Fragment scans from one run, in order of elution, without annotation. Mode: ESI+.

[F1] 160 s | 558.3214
ProductMz, relative abundance
70.063, 5
171.148, 7
195.113, 7
199.146, 4
263.140, 90
264.143, 13
360.192, 100
361.195, 12

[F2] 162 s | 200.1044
ProductMz, relative abundance
105.049, 6
115.009, 7
120.046, 6
130.062, 6
144.070, 7
157.080, 6
158.064, 18
159.069, 58
160.070, 13
168.080, 14
170.056, 16
172.071, 15
173.085, 20
183.064, 18
184.077, 79
185.085, 16
186.085, 8
200.107, 100

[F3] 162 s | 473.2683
ProductMz, relative abundance
70.062, 6
71.065, 5
98.055, 5
120.079, 9
169.085, 5
183.152, 8
200.014, 5
211.145, 11
213.122, 8
217.134, 51
218.143, 8
229.155, 100
230.159, 16
245.132, 16
323.156, 5
354.671, 5
376.217, 6
378.218, 5

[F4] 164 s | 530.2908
ProductMz, relative abundance
70.063, 7
120.081, 11
127.087, 20
155.080, 30
156.085, 3
183.149, 4
217.135, 16
229.155, 100
230.156, 14
245.128, 9
252.132, 4
284.139, 5
286.176, 20
302.152, 5
383.227, 19
384.234, 4

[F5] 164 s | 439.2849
ProductMz, relative abundance
70.062, 7
86.093, 35
87.100, 6
116.064, 7
123.082, 6
126.055, 6
183.150, 67
184.150, 8
194.109, 6
197.170, 6
211.144, 57
212.137, 9
216.111, 7
229.155, 100
230.155, 11
308.190, 6
326.208, 39
327.207, 21

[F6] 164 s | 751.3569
ProductMz, relative abundance
166.085, 28
169.127, 30
197.129, 17
233.126, 28
244.167, 17
261.125, 88
263.138, 100
264.145, 13
326.172, 54
342.186, 24
360.190, 48
374.180, 15
390.169, 16
392.189, 24
461.231, 18
489.237, 71
490.234, 28
491.247, 13

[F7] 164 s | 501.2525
ProductMz, relative abundance
120.094, 13
136.072, 13
147.099, 12
155.079, 16
211.138, 23
213.089, 30
230.116, 100
233.131, 14
234.139, 17
260.118, 12
261.122, 29
269.170, 14
290.144, 11
318.139, 16
337.212, 29
372.795, 13
433.174, 12
463.233, 12

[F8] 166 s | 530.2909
ProductMz, relative abundance
70.062, 7
120.079, 3
127.085, 16
155.080, 34
183.149, 4
217.134, 6
229.155, 100
230.157, 10
284.142, 5
302.151, 5
383.225, 4

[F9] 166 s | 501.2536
ProductMz, relative abundance
70.061, 12
136.075, 23
155.079, 31
183.147, 32
184.149, 12
213.092, 22
217.137, 15
230.115, 100
233.131, 31
240.173, 13
245.131, 13
252.137, 16
261.127, 19
301.197, 14
337.223, 31
338.228, 21
365.212, 15
415.201, 14

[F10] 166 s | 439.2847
ProductMz, relative abundance
86.094, 10
119.049, 5
126.053, 8
137.078, 5
169.168, 6
173.045, 6
183.151, 36
195.118, 8
211.142, 32
212.137, 5
229.152, 100
230.160, 21
245.135, 5
257.145, 5
274.160, 5
326.208, 50
327.208, 8
329.204, 5

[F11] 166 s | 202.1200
ProductMz, relative abundance
68.012, 3
100.040, 5
118.064, 6
129.057, 3
130.065, 7
131.063, 5
132.043, 4
133.071, 4
146.057, 9
147.067, 4
158.063, 6
159.066, 100
160.076, 24
172.075, 8
184.073, 3
202.121, 87

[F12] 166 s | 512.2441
ProductMz, relative abundance
70.060, 18
85.962, 15
136.073, 95
147.042, 31
155.085, 19
217.134, 100
230.116, 42
233.130, 50
234.131, 15
245.123, 24
261.130, 32
319.151, 16
359.207, 28
384.195, 27
394.204, 35
400.198, 16
404.223, 17
502.274, 17

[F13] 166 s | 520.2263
ProductMz, relative abundance
229.141, 18
263.128, 27
267.115, 21
271.129, 21
272.131, 25
285.128, 24
310.145, 18
338.163, 28
372.118, 23
381.679, 22
391.679, 59
392.181, 21
394.192, 61
394.692, 27
462.714, 39
475.728, 100
476.227, 46
476.727, 28

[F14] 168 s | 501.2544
ProductMz, relative abundance
70.064, 15
136.076, 12
155.083, 27
183.149, 25
184.076, 13
188.100, 8
213.087, 35
217.135, 20
229.100, 33
230.113, 100
231.115, 12
233.127, 16
245.130, 13
252.136, 19
261.121, 15
301.188, 9
337.222, 43
365.217, 12

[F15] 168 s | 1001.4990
ProductMz, relative abundance
120.080, 19
155.080, 25
183.153, 15
211.145, 15
230.113, 100
233.125, 16
245.128, 21
252.135, 31
261.121, 25
302.153, 11
337.222, 97
338.224, 33
365.219, 72
366.216, 15
528.281, 11
594.322, 53
595.314, 29
744.410, 12

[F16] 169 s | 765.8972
ProductMz, relative abundance
105.847, 9
120.081, 16
155.084, 20
183.152, 11
215.146, 10
218.129, 9
229.152, 100
230.148, 13
231.101, 8
233.131, 23
261.130, 12
326.204, 13
337.222, 17
338.231, 13
365.216, 20
530.298, 16
594.328, 11
621.371, 8

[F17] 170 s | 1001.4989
ProductMz, relative abundance
120.088, 13
155.079, 19
183.144, 14
230.111, 52
231.101, 13
233.124, 17
252.135, 30
261.125, 25
337.223, 100
338.223, 23
365.216, 50
366.217, 15
390.175, 22
408.189, 14
476.260, 21
594.325, 33
595.312, 13
741.403, 19

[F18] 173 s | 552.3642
ProductMz, relative abundance
116.064, 9
165.097, 9
172.124, 9
183.149, 70
197.131, 9
211.150, 15
212.130, 9
229.153, 100
230.158, 11
242.101, 9
243.054, 13
244.119, 16
262.126, 10
275.778, 11
324.241, 10
325.127, 9
399.228, 9
476.221, 11

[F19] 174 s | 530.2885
ProductMz, relative abundance
70.067, 12
116.071, 10
120.079, 19
127.083, 39
128.089, 8
138.080, 10
155.083, 36
219.138, 8
229.154, 100
230.165, 28
239.145, 8
257.135, 9
284.146, 18
343.123, 9
351.127, 9
375.668, 10
376.224, 15
426.737, 8

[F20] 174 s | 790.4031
ProductMz, relative abundance
70.063, 5
136.074, 8
155.082, 8
217.133, 7
229.155, 48
230.160, 6
233.124, 18
245.126, 10
261.124, 19
286.175, 48
287.188, 6
383.228, 100
384.236, 18
399.217, 5
408.192, 11
505.244, 7
530.296, 22
531.298, 7

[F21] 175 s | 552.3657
ProductMz, relative abundance
86.096, 8
183.148, 38
184.154, 9
211.143, 29
212.148, 15
227.174, 4
229.154, 100
230.156, 8
243.114, 5
244.129, 7
308.201, 9
323.161, 4
324.223, 13
326.213, 5
342.246, 5
365.218, 5
415.709, 4
439.294, 4

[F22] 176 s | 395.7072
ProductMz, relative abundance
70.062, 62
71.068, 17
119.049, 31
120.083, 43
127.087, 32
136.075, 97
137.078, 28
155.080, 63
156.083, 32
217.134, 100
229.154, 39
233.127, 88
245.129, 87
246.128, 17
261.121, 61
302.148, 23
362.188, 28
371.208, 15

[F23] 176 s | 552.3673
ProductMz, relative abundance
70.062, 13
86.091, 8
183.147, 30
184.153, 8
211.145, 63
212.148, 7
229.154, 100
230.159, 15
306.214, 6
324.227, 12
325.233, 5
342.238, 5
439.286, 4

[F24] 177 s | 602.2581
ProductMz, relative abundance
70.067, 10
116.069, 33
120.079, 12
167.082, 18
209.094, 7
215.087, 8
217.134, 100
218.138, 26
227.107, 8
229.158, 12
245.131, 46
246.125, 16
257.101, 7
263.138, 16
340.130, 36
341.136, 8
342.143, 7
360.183, 15

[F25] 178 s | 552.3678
ProductMz, relative abundance
70.062, 3
86.095, 7
126.054, 5
183.149, 33
184.146, 3
211.143, 59
212.147, 9
229.154, 100
230.157, 12
231.158, 6
306.217, 4
324.230, 8
439.290, 4

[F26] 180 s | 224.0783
ProductMz, relative abundance
152.045, 12
179.060, 100
180.062, 8
181.073, 5
182.090, 3
197.070, 8
207.056, 33
208.055, 7

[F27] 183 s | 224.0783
ProductMz, relative abundance
152.051, 11
179.060, 100
180.061, 12
181.076, 6
196.088, 3
197.071, 14
207.056, 32
208.053, 6
224.079, 6

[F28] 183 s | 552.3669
ProductMz, relative abundance
114.054, 10
132.102, 13
168.083, 8
183.147, 33
193.121, 8
211.144, 79
212.144, 9
229.155, 100
230.155, 11
233.111, 7
293.028, 8
304.175, 8
306.216, 18
315.110, 7
342.231, 8
374.150, 8
389.796, 10
421.279, 7

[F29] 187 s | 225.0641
ProductMz, relative abundance
150.035, 7
152.050, 16
153.044, 7
170.062, 6
171.061, 4
178.030, 8
179.057, 100
180.067, 19
207.056, 18
208.066, 3
225.065, 10

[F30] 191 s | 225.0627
ProductMz, relative abundance
133.056, 3
152.048, 14
153.044, 6
172.082, 4
178.040, 4
179.059, 100
180.063, 20
181.069, 8
197.072, 9
207.053, 35
208.058, 5
212.063, 4

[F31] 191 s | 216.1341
ProductMz, relative abundance
130.063, 12
159.068, 100
160.069, 15
161.076, 5
166.994, 7
172.080, 13
184.108, 7
186.050, 6
214.119, 5

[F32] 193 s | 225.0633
ProductMz, relative abundance
120.039, 4
128.053, 3
133.947, 4
150.043, 3
152.052, 8
153.051, 5
170.064, 5
171.052, 7
178.032, 4
179.059, 100
180.064, 13
181.074, 5
189.080, 3
207.057, 23
225.062, 12

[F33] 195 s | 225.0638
ProductMz, relative abundance
74.016, 3
120.046, 4
130.037, 4
138.965, 6
152.044, 9
153.049, 3
157.072, 3
170.056, 5
171.052, 6
178.031, 3
179.061, 100
180.067, 21
181.064, 3
184.056, 3
197.067, 7
207.055, 32
208.062, 10
225.066, 6

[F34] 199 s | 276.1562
ProductMz, relative abundance
103.059, 7
132.036, 6
146.059, 13
158.059, 9
159.066, 30
175.058, 28
178.052, 6
179.971, 6
186.054, 6
189.066, 6
198.091, 13
200.075, 8
202.084, 16
216.945, 6
219.157, 6
258.149, 100
259.163, 16
274.188, 18

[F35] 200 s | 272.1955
ProductMz, relative abundance
159.069, 76
161.076, 18
162.064, 15
170.056, 20
172.071, 15
173.078, 41
179.058, 14
184.076, 31
185.078, 50
186.086, 18
201.079, 15
202.093, 16
203.036, 22
214.091, 18
218.007, 18
243.104, 15
253.002, 18
270.183, 100

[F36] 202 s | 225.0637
ProductMz, relative abundance
152.049, 12
153.046, 4
179.059, 100
180.063, 15
181.070, 3
197.072, 6
207.055, 37
208.062, 10

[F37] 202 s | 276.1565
ProductMz, relative abundance
86.999, 10
132.050, 12
136.028, 11
146.057, 22
147.065, 20
160.074, 12
161.068, 11
175.063, 52
176.069, 21
178.044, 18
188.069, 21
191.057, 12
202.088, 24
209.942, 11
258.149, 100
259.149, 22
274.179, 66
276.160, 14

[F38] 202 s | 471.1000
ProductMz, relative abundance
95.049, 6
121.095, 4
145.064, 5
170.056, 4
174.052, 5
186.094, 4
207.054, 5
211.228, 6
244.137, 13
245.171, 5
247.048, 100
248.051, 20
256.052, 4
257.094, 4
262.044, 4
314.884, 5
317.032, 5
386.205, 5

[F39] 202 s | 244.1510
ProductMz, relative abundance
116.052, 14
155.074, 9
158.060, 25
159.066, 100
160.073, 10
162.056, 26
169.088, 8
172.079, 14
174.058, 11
175.067, 9
183.069, 11
184.067, 14
185.081, 10
189.071, 10
212.107, 18
213.113, 8
216.101, 8
242.162, 10

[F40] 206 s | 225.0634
ProductMz, relative abundance
152.050, 18
153.045, 5
170.052, 3
171.054, 9
179.059, 100
180.064, 22
197.069, 7
207.056, 29
208.057, 12

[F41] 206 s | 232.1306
ProductMz, relative abundance
132.087, 5
146.061, 14
147.069, 29
159.069, 24
162.048, 5
164.876, 8
174.094, 8
175.063, 100
176.059, 8
210.090, 5
226.915, 8
230.117, 7
232.132, 93

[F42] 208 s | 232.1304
ProductMz, relative abundance
118.063, 3
128.045, 3
130.056, 3
133.048, 3
146.059, 11
147.067, 15
158.061, 4
159.065, 6
162.056, 4
175.062, 78
176.000, 3
176.064, 10
181.093, 3
188.064, 15
189.079, 4
223.776, 4
230.146, 2
232.133, 100

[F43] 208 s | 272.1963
ProductMz, relative abundance
130.066, 5
131.063, 5
159.067, 49
161.076, 8
172.072, 18
173.079, 5
174.962, 4
175.066, 6
184.077, 19
185.079, 22
186.087, 23
197.086, 5
198.089, 4
221.086, 4
252.981, 5
254.138, 5
270.182, 40
272.200, 100

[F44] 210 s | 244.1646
ProductMz, relative abundance
79.050, 5
83.084, 6
120.048, 8
135.033, 4
154.071, 3
158.055, 5
159.067, 23
160.074, 9
162.054, 5
172.076, 19
173.078, 4
175.063, 5
184.071, 6
185.086, 7
186.052, 3
200.068, 5
242.156, 9
244.168, 100

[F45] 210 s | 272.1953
ProductMz, relative abundance
118.063, 6
159.067, 46
160.092, 6
163.056, 5
172.077, 22
176.066, 6
178.044, 6
179.049, 5
181.050, 5
183.054, 4
184.076, 15
185.081, 19
214.072, 7
225.065, 5
254.149, 5
265.938, 7
270.185, 58
272.199, 100

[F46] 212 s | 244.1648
ProductMz, relative abundance
120.051, 5
144.045, 5
145.049, 5
146.057, 10
158.061, 7
159.067, 100
160.071, 9
172.070, 18
173.076, 9
174.049, 5
175.060, 6
184.075, 17
186.086, 12
191.912, 5
201.106, 4
213.075, 5
214.119, 7
242.157, 18

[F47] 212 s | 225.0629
ProductMz, relative abundance
101.936, 5
134.945, 6
138.965, 6
152.056, 5
153.046, 17
155.074, 5
162.942, 8
170.064, 14
175.029, 6
179.061, 100
180.067, 95
181.068, 11
184.061, 7
184.965, 7
207.053, 51
208.067, 6
212.059, 7
225.065, 17

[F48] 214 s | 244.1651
ProductMz, relative abundance
130.065, 7
137.041, 3
144.045, 3
145.053, 3
146.060, 8
148.066, 3
158.061, 4
159.067, 51
160.070, 7
168.075, 3
172.076, 20
173.078, 4
184.072, 8
185.083, 10
186.088, 5
196.076, 3
242.154, 15
244.168, 100

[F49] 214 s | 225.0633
ProductMz, relative abundance
128.053, 4
152.050, 5
153.058, 5
171.060, 7
174.979, 7
178.027, 4
179.061, 100
180.067, 65
181.076, 10
187.078, 9
197.068, 13
206.841, 4
207.056, 18
208.057, 6
212.053, 14

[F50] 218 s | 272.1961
ProductMz, relative abundance
95.080, 6
145.049, 6
146.061, 5
147.108, 6
159.066, 100
160.068, 17
161.983, 5
168.078, 5
172.076, 47
173.087, 16
175.063, 18
176.071, 8
184.077, 89
185.079, 47
186.086, 21
188.070, 9
215.124, 5
270.183, 76

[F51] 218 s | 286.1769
ProductMz, relative abundance
128.053, 11
132.041, 12
156.075, 12
158.065, 22
159.068, 100
160.076, 17
172.075, 39
183.068, 28
184.074, 32
185.074, 15
186.062, 12
188.070, 13
196.071, 13
198.092, 70
200.074, 13
226.128, 23
240.138, 15
270.187, 46

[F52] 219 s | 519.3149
ProductMz, relative abundance
159.068, 7
162.056, 6
218.067, 7
237.128, 5
246.150, 9
258.154, 12
259.142, 4
260.165, 100
261.169, 20
286.173, 8
364.194, 4
383.692, 5
517.269, 4

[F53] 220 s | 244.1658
ProductMz, relative abundance
103.046, 2
106.051, 2
130.064, 7
131.071, 2
158.057, 6
158.990, 2
159.065, 49
160.071, 3
168.075, 3
172.076, 14
173.086, 3
184.076, 8
185.083, 4
186.084, 2
200.113, 2
226.100, 2
242.152, 6
244.167, 100

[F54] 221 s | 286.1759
ProductMz, relative abundance
146.059, 38
159.068, 86
162.057, 29
172.076, 68
175.060, 40
183.068, 29
184.074, 45
185.083, 15
186.059, 28
192.063, 14
198.088, 100
199.097, 22
226.061, 19
226.126, 14
230.114, 12
240.134, 21
268.167, 30
270.188, 47

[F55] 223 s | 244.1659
ProductMz, relative abundance
154.071, 2
158.062, 3
159.067, 57
160.072, 8
168.081, 4
172.076, 10
173.087, 5
175.065, 8
184.078, 13
185.079, 4
186.077, 4
188.064, 2
191.136, 2
200.068, 2
213.075, 2
228.059, 3
242.153, 17
244.170, 100

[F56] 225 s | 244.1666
ProductMz, relative abundance
146.056, 4
147.063, 5
158.061, 3
159.066, 72
160.068, 5
163.080, 2
172.073, 21
173.079, 10
174.056, 3
175.062, 14
176.068, 3
184.074, 11
185.083, 7
186.059, 4
240.853, 2
242.154, 21
244.168, 100

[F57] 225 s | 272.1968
ProductMz, relative abundance
155.060, 2
159.068, 29
160.070, 2
168.078, 2
168.919, 2
172.076, 20
173.079, 3
174.086, 2
175.065, 5
184.076, 30
185.077, 11
186.090, 5
188.067, 3
198.087, 3
200.099, 2
229.167, 2
270.185, 40
272.200, 100

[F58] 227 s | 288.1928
ProductMz, relative abundance
146.065, 10
158.059, 14
159.067, 71
162.055, 20
172.078, 13
173.082, 9
174.053, 14
175.063, 33
183.067, 9
184.071, 35
186.079, 10
188.070, 10
198.090, 37
199.096, 9
270.184, 17
271.185, 7
286.178, 69
288.195, 100

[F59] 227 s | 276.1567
ProductMz, relative abundance
129.057, 7
146.059, 9
147.052, 6
154.067, 6
159.066, 21
162.059, 7
174.060, 6
175.061, 100
176.065, 11
188.067, 10
189.077, 6
192.062, 6
198.098, 7
202.093, 22
215.136, 6
273.204, 18
274.180, 76
276.154, 18

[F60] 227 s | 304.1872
ProductMz, relative abundance
81.063, 9
110.092, 9
135.122, 10
159.068, 25
160.069, 10
173.111, 8
175.052, 22
176.071, 9
184.071, 11
185.902, 11
186.049, 7
188.073, 7
198.093, 12
284.192, 8
286.181, 100
288.171, 8
302.180, 12
304.188, 8

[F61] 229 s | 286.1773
ProductMz, relative abundance
146.062, 16
156.075, 20
158.058, 15
159.066, 66
160.069, 15
162.051, 24
172.074, 42
175.060, 50
183.067, 20
184.074, 68
185.078, 19
186.089, 35
188.069, 16
198.089, 83
240.131, 12
270.190, 20
284.197, 14
286.179, 100

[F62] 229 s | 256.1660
ProductMz, relative abundance
146.064, 24
147.062, 18
149.123, 21
159.068, 100
168.075, 38
172.074, 41
174.055, 23
175.065, 86
183.102, 17
184.078, 43
186.055, 81
187.060, 27
188.066, 44
200.068, 25
201.081, 29
216.101, 17
240.136, 17
248.942, 20

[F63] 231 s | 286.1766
ProductMz, relative abundance
145.049, 11
158.059, 22
159.068, 47
160.074, 21
162.058, 23
172.073, 29
173.079, 16
175.061, 34
183.069, 17
184.075, 43
185.078, 18
186.088, 24
198.095, 53
199.093, 19
212.109, 27
270.185, 15
284.187, 17
286.180, 100

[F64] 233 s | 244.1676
ProductMz, relative abundance
146.064, 2
159.066, 57
160.069, 6
172.075, 30
173.080, 4
175.061, 2
184.093, 2
186.054, 5
242.155, 3
244.168, 100

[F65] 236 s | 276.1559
ProductMz, relative abundance
105.036, 6
146.062, 21
147.068, 18
159.072, 26
160.042, 6
162.051, 16
172.079, 13
175.061, 62
176.061, 6
178.056, 7
183.158, 6
186.094, 11
188.071, 29
189.075, 8
202.087, 29
203.087, 7
215.118, 6
274.183, 100

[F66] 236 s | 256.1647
ProductMz, relative abundance
146.056, 11
158.060, 20
159.067, 100
160.066, 11
162.053, 49
172.073, 50
173.078, 21
174.051, 22
175.064, 55
183.069, 12
184.077, 21
186.067, 37
188.084, 7
189.080, 7
198.095, 11
200.095, 9
214.122, 13
216.926, 8

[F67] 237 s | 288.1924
ProductMz, relative abundance
144.046, 4
146.057, 4
158.059, 8
159.066, 34
162.054, 11
172.075, 19
174.053, 6
175.062, 9
176.065, 4
184.079, 11
186.085, 8
188.068, 6
198.090, 21
199.098, 6
200.101, 4
270.189, 6
286.179, 35
288.196, 100

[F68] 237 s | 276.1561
ProductMz, relative abundance
130.066, 4
146.062, 12
147.068, 20
158.059, 6
159.068, 29
160.069, 11
162.055, 8
163.058, 6
172.075, 8
175.063, 100
176.068, 11
178.053, 5
186.089, 8
188.070, 10
202.087, 19
273.209, 8
274.181, 60
276.160, 25

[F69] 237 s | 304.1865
ProductMz, relative abundance
130.062, 7
146.056, 22
147.068, 5
159.063, 13
172.082, 5
174.057, 17
175.061, 47
176.075, 9
177.068, 4
186.054, 10
187.061, 6
188.067, 13
215.895, 4
283.731, 5
286.181, 100
287.187, 26
294.329, 4
304.191, 4

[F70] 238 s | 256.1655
ProductMz, relative abundance
91.046, 11
107.025, 13
146.059, 18
147.069, 51
158.057, 14
159.069, 70
172.075, 31
174.055, 20
175.062, 29
176.034, 11
184.079, 20
186.055, 100
187.054, 19
188.073, 31
200.062, 10
201.080, 19
202.088, 11
256.167, 27

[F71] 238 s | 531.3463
ProductMz, relative abundance
155.090, 7
169.085, 7
200.114, 6
213.150, 7
223.053, 6
258.189, 8
258.968, 6
260.166, 39
270.185, 100
271.185, 25
272.200, 86
273.200, 19
274.167, 6
275.187, 8
277.081, 6
286.173, 9
318.139, 7
497.258, 6

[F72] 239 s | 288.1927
ProductMz, relative abundance
146.056, 6
158.059, 10
159.066, 37
160.073, 9
162.054, 12
172.074, 20
174.052, 7
175.062, 23
183.068, 4
184.075, 29
185.081, 4
186.085, 11
188.070, 4
198.092, 18
199.097, 8
202.084, 6
286.180, 39
288.196, 100

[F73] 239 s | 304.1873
ProductMz, relative abundance
134.058, 11
146.061, 11
147.067, 18
159.065, 50
172.073, 14
175.062, 24
176.072, 26
186.057, 26
188.071, 22
189.071, 9
198.090, 8
200.074, 8
201.081, 15
228.100, 11
256.172, 20
286.181, 100
287.184, 15
302.174, 18

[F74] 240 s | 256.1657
ProductMz, relative abundance
134.065, 4
146.061, 20
147.066, 17
159.066, 14
160.074, 14
173.081, 4
174.051, 19
175.062, 100
184.074, 12
186.055, 68
187.059, 10
188.071, 13
198.087, 8
199.105, 8
200.068, 7
202.083, 15
223.147, 5
256.168, 9

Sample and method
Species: Pseudomonas aeruginosa
MS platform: microTOF LC
Extract: ethyl acetate/methanol
Genotype: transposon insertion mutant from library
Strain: PA14
Dataset: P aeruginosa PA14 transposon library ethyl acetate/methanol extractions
